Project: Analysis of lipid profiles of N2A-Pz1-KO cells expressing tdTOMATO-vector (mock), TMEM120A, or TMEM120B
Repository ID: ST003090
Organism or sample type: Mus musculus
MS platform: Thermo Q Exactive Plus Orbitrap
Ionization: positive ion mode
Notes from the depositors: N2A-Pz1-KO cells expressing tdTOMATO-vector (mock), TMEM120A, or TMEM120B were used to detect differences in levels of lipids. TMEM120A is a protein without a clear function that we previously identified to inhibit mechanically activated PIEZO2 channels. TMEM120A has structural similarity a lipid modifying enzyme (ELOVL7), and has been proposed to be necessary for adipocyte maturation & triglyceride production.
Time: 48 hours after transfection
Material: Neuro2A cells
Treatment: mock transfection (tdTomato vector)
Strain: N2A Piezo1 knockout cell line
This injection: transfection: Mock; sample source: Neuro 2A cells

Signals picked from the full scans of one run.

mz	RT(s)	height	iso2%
722.496	636	7.4e5	10
510.391	644	9.1e6	5
532.373	644	1.5e6	5
584.428	645	7.5e5	7
379.281	646	2.3e6	3
374.326	647	2.1e6	-
357.299	647	1.6e6	3
309.242	647	3.2e6	-
391.341	649	5.1e6	3
413.323	650	1.1e7	3
408.368	650	6.6e6	3
436.399	650	1.0e6	4
534.355	651	1.8e6	-
468.344	652	1.7e6	3
346.274	660	3.3e6	3
439.339	660	1.9e6	4
351.229	660	1.4e6	3
417.357	660	7.6e5	-
434.384	662	1.6e6	4
322.274	662	2.0e6	2
327.229	663	1.4e6	-
325.211	663	8.9e5	-
577.171	664	7.1e5	6
552.402	669	1.1e6	6
406.352	671	8.8e5	-
334.331	671	5.3e6	2
339.286	672	1.1e7	2
317.305	672	8.5e6	2
411.307	672	7.0e5	-
724.511	673	7.7e5	11
348.289	676	2.1e6	3
353.245	680	7.3e5	-
306.276	682	2.7e6	-
578.417	682	8.2e5	-
360.347	683	3.2e6	2
365.302	683	3.1e6	2
343.320	683	2.5e6	-
536.371	686	3.6e6	5
310.310	686	1.5e6	2
301.211	686	7.6e5	-
381.297	686	2.9e6	-
359.315	686	2.8e6	3
376.342	686	2.7e6	3
341.305	686	8.9e5	-
402.338	687	9.0e5	-
432.332	689	3.9e6	3
437.287	689	1.2e6	3
401.341	693	7.4e5	-
327.227	697	1.3e6	-
436.399	700	7.8e6	-
467.351	700	7.3e5	-
419.372	700	4.7e6	-
441.354	701	7.9e6	4
464.430	701	9.5e5	5
350.305	703	9.0e5	3
413.266	705	1.8e6	-
610.407	705	8.4e5	-
464.373	706	7.1e5	-
391.284	707	1.2e7	3
478.388	707	6.1e6	-
492.404	707	3.8e6	6
736.511	708	4.2e6	10
436.342	708	1.4e6	-
371.315	710	6.8e6	3
458.420	710	2.9e6	5
388.342	710	2.0e6	4
472.435	710	1.9e6	4
416.373	710	1.1e6	5
325.310	711	1.8e6	2
393.297	711	1.5e6	4
365.302	711	1.0e6	3
678.903	715	4.2e6	-
341.352	715	8.0e5	-
689.893	715	7.8e5	-
762.527	717	2.2e6	11
577.363	720	1.2e6	-
606.448	720	1.0e6	-
1153.719	720	7.1e5	26
360.289	721	1.1e6	3
367.318	722	9.6e6	3
345.336	722	7.8e6	3
362.362	722	6.9e6	3
312.325	724	1.3e6	-
336.289	726	1.8e6	2
312.289	730	1.4e6	-
540.425	730	4.9e6	6
383.399	730	2.7e6	3
675.675	731	1.3e6	11
722.532	732	2.1e6	10
338.341	733	3.4e7	3
360.323	733	1.3e7	3
465.318	735	2.7e6	-
329.242	736	9.8e5	-
748.547	736	8.1e5	-
774.280	736	7.3e5	-
466.321	737	7.5e5	-
460.362	737	8.3e6	4
488.394	737	9.3e5	-
838.558	737	7.4e5	-
362.304	738	1.1e6	-
934.639	738	9.4e5	19
441.297	741	2.3e6	6
734.495	741	8.1e5	-
876.558	744	1.3e6	-
692.918	745	1.3e6	-
852.558	745	1.2e6	14
350.302	745	7.1e5	-
328.320	746	5.2e6	-
764.542	746	2.9e6	7
575.502	746	8.3e5	10
329.324	748	1.1e6	-
478.367	748	9.8e5	7
610.576	749	1.1e6	-
420.318	749	3.3e6	2
464.373	749	1.6e6	-
492.404	749	9.2e5	7
506.420	750	5.0e6	6
626.521	750	8.0e5	-
902.573	750	5.3e6	-
907.529	750	1.4e6	15
760.511	750	7.1e5	-
419.315	751	1.2e7	-
520.435	751	2.8e6	-
625.518	751	1.7e6	-
790.558	752	7.1e5	-
675.542	752	3.8e6	9
599.427	753	7.5e5	8
570.546	753	1.4e6	-
594.472	754	2.4e6	8
759.586	754	2.1e6	-
882.568	754	1.3e6	-
780.537	754	3.0e6	13
397.382	754	1.5e6	-
700.487	755	2.4e6	-
678.505	756	2.5e7	9
353.341	756	9.8e5	-
608.464	757	4.0e6	7
339.289	757	2.1e6	-
793.577	757	1.6e6	-
878.574	757	1.0e6	-
797.528	757	1.4e6	13
522.596	758	9.7e5	8
792.573	758	3.2e6	-
775.547	759	2.0e6	-
757.536	759	9.4e5	13
666.602	759	7.4e5	12
634.479	759	8.0e5	-
854.574	762	2.6e6	12
342.336	762	7.6e5	-
859.529	763	8.4e5	-
701.558	765	8.9e6	9
726.503	767	1.6e6	6
750.563	767	1.1e6	-
806.553	767	1.1e6	-
771.513	767	8.5e5	11
704.521	768	3.5e7	10
880.589	768	1.0e7	16
603.534	768	6.3e6	10
766.558	768	5.0e6	11
863.563	768	4.5e6	14
577.518	768	3.8e6	9
885.545	768	2.3e6	-
749.531	768	1.1e6	11
762.526	768	8.8e6	10
689.558	768	5.3e6	9
340.357	768	1.2e6	-
784.508	768	8.8e5	-
928.589	770	7.8e5	-
801.596	771	1.1e6	15
627.533	771	7.1e6	10
887.563	771	5.8e6	-
429.372	771	5.4e6	5
909.544	771	2.6e6	17
706.933	771	1.5e6	-
904.589	772	1.8e7	-
692.521	772	2.8e6	10
778.536	772	1.0e6	-
554.441	774	1.4e6	-
754.537	775	2.9e6	10
836.542	775	7.4e6	-
639.610	775	1.1e6	-
668.618	776	1.4e6	-
730.537	776	2.0e7	11
568.456	776	2.7e6	-
789.545	776	2.4e6	-
664.526	776	1.9e6	-
638.607	777	2.5e6	-
930.605	777	1.3e6	-
812.542	778	2.6e6	15
569.561	778	2.4e6	-
788.542	778	5.0e6	-
809.571	779	5.7e6	6
804.552	780	9.5e5	-
570.564	780	8.7e5	-
838.558	782	5.9e6	-
447.346	782	4.8e6	-
534.451	782	2.0e6	5
719.540	782	1.7e6	-
748.547	782	1.3e6	-
548.466	782	1.2e6	7
